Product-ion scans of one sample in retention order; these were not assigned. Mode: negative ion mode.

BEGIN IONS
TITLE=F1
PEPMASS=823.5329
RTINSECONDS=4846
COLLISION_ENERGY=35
763.330 100
779.004 5
805.237 5
END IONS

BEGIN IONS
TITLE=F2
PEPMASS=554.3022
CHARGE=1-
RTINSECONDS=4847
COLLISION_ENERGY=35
492.111 4
504.329 100
535.439 9
END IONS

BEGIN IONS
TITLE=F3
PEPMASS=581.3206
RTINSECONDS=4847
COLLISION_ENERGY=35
169.003 10
214.994 9
269.254 6
271.152 7
279.290 13
281.019 21
283.245 10
331.079 16
369.170 5
380.827 27
411.332 5
426.142 6
441.340 11
448.914 8
492.001 6
493.008 5
495.305 5
497.355 9
502.397 15
504.398 100
519.325 13
521.567 9
522.493 16
535.184 14
537.273 43
538.845 6
546.042 12
549.112 11
562.399 14
563.812 23
END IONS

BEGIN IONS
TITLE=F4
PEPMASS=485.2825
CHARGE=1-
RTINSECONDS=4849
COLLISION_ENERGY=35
280.082 46
281.072 6
371.730 4
386.055 4
413.264 8
421.433 55
422.357 17
427.161 7
428.287 30
429.267 34
430.241 13
439.364 4
441.298 8
449.144 8
455.170 11
467.432 9
468.669 5
469.320 100
470.362 77
471.408 11
END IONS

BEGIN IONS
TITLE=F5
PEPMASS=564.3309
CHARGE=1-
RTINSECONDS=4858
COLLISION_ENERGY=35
504.295 100
END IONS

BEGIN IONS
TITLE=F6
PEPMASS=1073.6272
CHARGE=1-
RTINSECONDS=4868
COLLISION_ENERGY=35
729.149 54
797.375 50
799.736 38
891.432 100
944.352 29
970.052 57
975.218 42
1011.071 79
1055.268 48
END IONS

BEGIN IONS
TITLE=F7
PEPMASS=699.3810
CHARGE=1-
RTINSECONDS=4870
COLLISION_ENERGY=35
279.233 10
397.363 7
653.136 100
END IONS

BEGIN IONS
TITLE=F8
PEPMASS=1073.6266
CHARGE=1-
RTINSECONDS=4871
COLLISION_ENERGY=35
565.654 43
796.326 49
919.228 36
1028.045 39
1029.626 64
1045.744 100
END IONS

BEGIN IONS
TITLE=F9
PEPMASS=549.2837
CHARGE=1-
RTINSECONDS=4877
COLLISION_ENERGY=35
172.185 7
207.180 18
225.013 13
260.972 14
297.167 11
299.229 6
363.284 13
389.276 7
400.174 29
407.025 32
433.119 8
443.199 15
444.992 25
458.229 29
471.458 23
473.403 12
484.352 18
486.981 20
488.292 13
489.200 9
492.231 20
495.558 7
503.160 100
505.329 34
513.384 22
521.116 16
521.735 19
531.319 55
532.258 10
535.000 9
END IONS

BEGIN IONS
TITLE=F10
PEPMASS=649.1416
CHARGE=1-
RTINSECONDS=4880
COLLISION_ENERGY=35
563.259 7
605.279 100
END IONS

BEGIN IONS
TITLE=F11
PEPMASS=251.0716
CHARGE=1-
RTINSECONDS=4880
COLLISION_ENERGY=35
98.971 18
111.078 10
112.912 14
151.004 11
165.122 37
179.065 16
183.138 15
191.091 14
195.078 13
204.029 48
206.244 36
207.138 100
222.025 27
223.122 93
233.108 81
236.027 23
END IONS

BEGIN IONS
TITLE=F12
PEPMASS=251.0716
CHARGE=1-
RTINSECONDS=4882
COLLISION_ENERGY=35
117.064 6
144.877 8
146.009 11
179.126 7
180.127 12
183.116 7
192.927 9
202.994 22
204.925 13
206.030 49
207.088 71
208.113 33
209.163 23
209.855 10
211.102 12
214.975 17
221.110 34
223.162 70
233.042 100
235.098 22
236.022 20
END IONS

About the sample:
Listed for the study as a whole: Petroselinum crispum, blank sample
Instrument: LTQ-FT (Thermo Fisher Scientific)
This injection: treatment: greenhouse grown, 34S labeled; cultivar: Paramount; organism: Petroselinum crispum; tissue: shoot
Project: LC-MS analysis of parsley
Repository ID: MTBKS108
